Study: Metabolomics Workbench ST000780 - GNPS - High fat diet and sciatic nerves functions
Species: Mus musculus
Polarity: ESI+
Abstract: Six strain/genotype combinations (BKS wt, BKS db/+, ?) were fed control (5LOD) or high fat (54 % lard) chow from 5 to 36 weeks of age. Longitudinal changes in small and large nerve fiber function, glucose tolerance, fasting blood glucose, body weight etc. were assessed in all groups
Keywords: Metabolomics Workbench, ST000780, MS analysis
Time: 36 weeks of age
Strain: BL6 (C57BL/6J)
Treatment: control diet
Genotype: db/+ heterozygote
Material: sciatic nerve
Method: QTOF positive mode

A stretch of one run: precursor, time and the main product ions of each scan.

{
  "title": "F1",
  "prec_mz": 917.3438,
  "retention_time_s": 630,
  "data": [[611.8752, 9], [612.8817, 91], [613.8889, 57], [614.8908, 5], [917.3378, 100]]
}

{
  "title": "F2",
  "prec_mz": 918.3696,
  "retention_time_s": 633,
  "data": [[612.8829, 11], [613.8885, 100], [614.8922, 12]]
}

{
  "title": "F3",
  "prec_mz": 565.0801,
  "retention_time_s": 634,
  "data": [[195.0363, 28], [310.9968, 5], [329.0072, 14], [371.0543, 100], [565.0790, 9]]
}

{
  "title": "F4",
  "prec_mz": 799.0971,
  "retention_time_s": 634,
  "data": [[217.0180, 59], [411.0454, 100], [587.0546, 5], [605.0710, 30], [799.0978, 16]]
}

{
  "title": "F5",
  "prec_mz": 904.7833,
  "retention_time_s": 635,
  "data": [[589.5147, 4], [603.5302, 34], [604.5336, 89], [605.5384, 100], [887.7875, 8]]
}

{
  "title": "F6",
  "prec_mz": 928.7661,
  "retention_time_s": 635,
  "data": [[184.0736, 42], [315.2697, 5], [339.2901, 7], [577.5165, 19], [578.5206, 33], [579.5229, 27], [601.5015, 9], [602.5201, 15], [603.5317, 21], [604.5322, 44], [605.5380, 45], [607.5514, 5], [626.5165, 5], [627.5284, 25], [628.5361, 59], [629.5342, 87], [630.5540, 9], [631.5572, 17], [653.5464, 7], [654.5521, 29], [655.5522, 36], [657.5748, 4], [870.6721, 5], [893.7841, 12], [911.7874, 100], [925.8057, 5]]
}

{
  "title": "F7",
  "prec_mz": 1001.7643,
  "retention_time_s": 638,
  "data": [[195.0360, 100], [577.5134, 4], [941.7607, 16], [941.7997, 4], [984.7184, 9], [1001.7621, 80]]
}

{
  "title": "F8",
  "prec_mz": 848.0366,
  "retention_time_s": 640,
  "data": [[184.0736, 25], [185.0736, 8], [239.2390, 5], [265.2558, 6], [313.2728, 5], [547.4661, 27], [548.4772, 31], [549.4791, 23], [550.4838, 20], [550.5103, 5], [552.5217, 15], [573.4791, 16], [573.4976, 5], [574.4927, 42], [575.5018, 57], [576.5029, 100], [577.5098, 13], [602.5211, 8], [661.5983, 6], [662.6031, 39], [663.6389, 11], [668.6303, 11], [830.7257, 9]]
}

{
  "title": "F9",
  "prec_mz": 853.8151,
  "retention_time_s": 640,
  "data": [[551.4938, 11], [552.5027, 28], [553.5076, 40], [554.5103, 29], [577.5150, 11], [578.5197, 52], [579.5224, 100], [580.5256, 85]]
}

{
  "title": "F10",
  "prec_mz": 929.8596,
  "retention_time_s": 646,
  "data": [[577.5143, 4], [578.5191, 7], [600.5033, 6], [601.5164, 25], [602.5196, 45], [603.5318, 20], [604.5354, 35], [605.5471, 7], [606.5495, 13], [627.5317, 7], [628.5353, 16], [629.5470, 49], [630.5504, 100], [631.5637, 23], [632.5663, 47], [655.5610, 4], [656.5647, 12], [894.7894, 6], [912.8026, 41]]
}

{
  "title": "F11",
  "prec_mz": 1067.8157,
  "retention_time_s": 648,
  "data": [[184.0733, 7], [195.0357, 35], [872.7025, 13], [873.7081, 100], [909.7789, 5], [1050.0297, 4]]
}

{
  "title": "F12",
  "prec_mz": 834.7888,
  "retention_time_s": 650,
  "data": [[535.5060, 54], [537.5207, 65], [549.4951, 5], [561.5233, 66], [563.5350, 77], [575.5021, 25], [577.5133, 11], [589.5504, 8], [817.7602, 15], [834.7798, 100]]
}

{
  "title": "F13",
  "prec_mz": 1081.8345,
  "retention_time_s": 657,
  "data": [[116.9684, 5], [195.0359, 100], [887.7289, 6], [1081.8248, 96]]
}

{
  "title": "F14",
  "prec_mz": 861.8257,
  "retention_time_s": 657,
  "data": [[575.4986, 10], [576.5038, 21], [577.5168, 9], [578.5192, 17], [603.5307, 45], [604.5349, 100], [676.6292, 5]]
}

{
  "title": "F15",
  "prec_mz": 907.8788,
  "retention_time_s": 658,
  "data": [[59.0635, 100], [577.5121, 5], [578.5201, 9], [579.5255, 7], [580.5279, 4], [603.5347, 5], [604.5339, 21], [605.5394, 55], [606.5469, 76], [607.5547, 75], [608.5583, 62], [633.5707, 8], [634.5803, 11], [871.7639, 6], [890.8074, 5], [904.9312, 8]]
}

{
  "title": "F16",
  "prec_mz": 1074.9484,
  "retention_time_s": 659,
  "data": [[519.4390, 3], [521.4527, 6], [523.4698, 3], [545.4544, 4], [547.4702, 18], [549.4854, 23], [551.5014, 6], [573.4843, 3], [575.4993, 6], [577.5182, 8], [603.5297, 1], [775.6767, 2], [801.6916, 21], [803.7082, 6], [829.7267, 3], [880.7343, 2], [910.7804, 1], [997.7876, 3], [1027.8329, 2], [1057.9260, 6], [1074.9562, 100]]
}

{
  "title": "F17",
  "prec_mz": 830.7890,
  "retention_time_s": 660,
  "data": [[184.0733, 4], [503.4824, 4], [531.5106, 4], [533.5280, 26], [535.5333, 2], [559.5412, 42], [561.5521, 2], [573.5569, 3], [575.5695, 4], [689.6392, 21], [715.6645, 6], [812.6808, 4], [813.7627, 6], [830.7897, 100]]
}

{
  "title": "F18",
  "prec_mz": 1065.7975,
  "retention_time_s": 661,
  "data": [[195.0375, 6], [217.0195, 8], [871.7039, 10], [871.7636, 100], [1065.7904, 64]]
}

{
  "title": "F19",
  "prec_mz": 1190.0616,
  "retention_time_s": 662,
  "data": [[509.2593, 1], [552.3046, 8], [553.3065, 5], [631.6185, 1], [802.5695, 4], [803.5734, 8], [911.8069, 2], [1172.0548, 32], [1172.9977, 1], [1185.0389, 5], [1190.0555, 100]]
}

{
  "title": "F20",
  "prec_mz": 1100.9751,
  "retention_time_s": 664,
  "data": [[237.0819, 4], [545.4530, 5], [547.4701, 8], [549.4857, 8], [551.4990, 2], [571.4726, 3], [573.4870, 12], [575.4987, 14], [577.5155, 11], [601.5126, 1], [603.5317, 4], [801.6937, 4], [809.6962, 1], [827.7046, 23], [829.7264, 9], [906.7529, 2], [911.7950, 1], [912.8064, 2], [938.8146, 1], [1040.8102, 1], [1083.9454, 4], [1100.9694, 100]]
}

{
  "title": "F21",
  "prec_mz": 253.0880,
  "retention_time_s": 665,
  "data": [[59.0637, 49], [116.9691, 82], [134.9796, 6], [195.0368, 100], [253.0886, 12]]
}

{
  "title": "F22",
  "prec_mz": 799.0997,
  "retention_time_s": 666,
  "data": [[217.0181, 62], [411.0459, 100], [587.0582, 4], [605.0739, 31], [799.1002, 17]]
}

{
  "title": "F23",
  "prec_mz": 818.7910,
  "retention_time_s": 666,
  "data": [[184.0735, 25], [185.0782, 3], [489.4655, 3], [491.4803, 5], [503.4810, 7], [505.4837, 2], [517.4998, 3], [519.5134, 9], [521.4509, 3], [521.5297, 6], [533.5297, 3], [545.5248, 6], [547.4693, 41], [547.5402, 49], [559.5400, 6], [561.5593, 17], [563.5689, 2], [573.4809, 2], [573.5573, 5], [575.4988, 5], [575.5726, 16], [589.5887, 2], [633.5783, 29], [703.6569, 12], [760.5774, 32], [801.6505, 2], [801.7720, 5], [818.7899, 100]]
}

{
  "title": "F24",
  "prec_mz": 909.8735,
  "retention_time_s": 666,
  "data": [[578.5196, 15], [579.5245, 26], [580.5270, 21], [605.5525, 10], [606.5516, 46], [607.5554, 93], [608.5605, 100], [609.5701, 49], [610.5741, 40], [634.5843, 13], [635.5861, 29], [636.5898, 26]]
}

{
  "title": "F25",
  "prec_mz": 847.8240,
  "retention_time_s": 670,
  "data": [[59.0634, 8], [184.0732, 14], [547.4695, 16], [548.4745, 35], [549.4837, 8], [550.4901, 18], [573.4877, 11], [574.4861, 26], [574.5507, 5], [575.5007, 35], [576.5027, 82], [661.6138, 8], [662.6092, 100], [789.6128, 19], [830.7275, 8]]
}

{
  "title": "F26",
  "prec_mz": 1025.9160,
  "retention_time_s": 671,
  "data": [[59.0627, 3], [116.9675, 1], [184.0711, 1], [195.0360, 22], [601.5103, 1], [633.9344, 3], [685.6062, 1], [690.6380, 1], [831.5748, 2], [831.6781, 1], [831.7079, 1], [837.6559, 2], [853.5714, 1], [940.5920, 2], [965.8364, 2], [1025.9108, 100]]
}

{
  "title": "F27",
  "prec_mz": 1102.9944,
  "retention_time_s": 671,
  "data": [[547.4692, 10], [549.4849, 18], [551.4999, 6], [573.4842, 11], [575.4996, 24], [577.5155, 19], [601.5125, 2], [603.5309, 2], [803.7048, 4], [811.7135, 1], [829.7212, 24], [831.7363, 4], [857.7509, 1], [1085.9590, 5], [1102.9845, 100]]
}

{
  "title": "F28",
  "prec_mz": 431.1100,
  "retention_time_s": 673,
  "data": [[116.9685, 17], [195.0356, 69], [237.0832, 100], [431.1105, 9]]
}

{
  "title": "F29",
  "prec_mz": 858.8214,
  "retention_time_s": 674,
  "data": [[184.0727, 9], [369.3510, 2], [503.4815, 3], [517.4938, 4], [531.5104, 5], [533.5196, 2], [559.5428, 26], [561.5584, 39], [573.5587, 4], [587.5734, 32], [738.5709, 3], [823.7493, 2], [841.7980, 9], [856.0530, 2], [858.8213, 100]]
}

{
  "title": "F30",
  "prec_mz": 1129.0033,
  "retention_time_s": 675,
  "data": [[237.0825, 2], [547.4691, 2], [549.4820, 3], [551.5005, 1], [573.4859, 13], [575.5006, 17], [577.5151, 13], [599.5012, 3], [601.5170, 8], [603.5312, 9], [605.5502, 1], [827.7249, 1], [829.7216, 7], [837.7319, 2], [855.7374, 22], [857.7581, 6], [1111.9781, 4], [1129.0043, 100]]
}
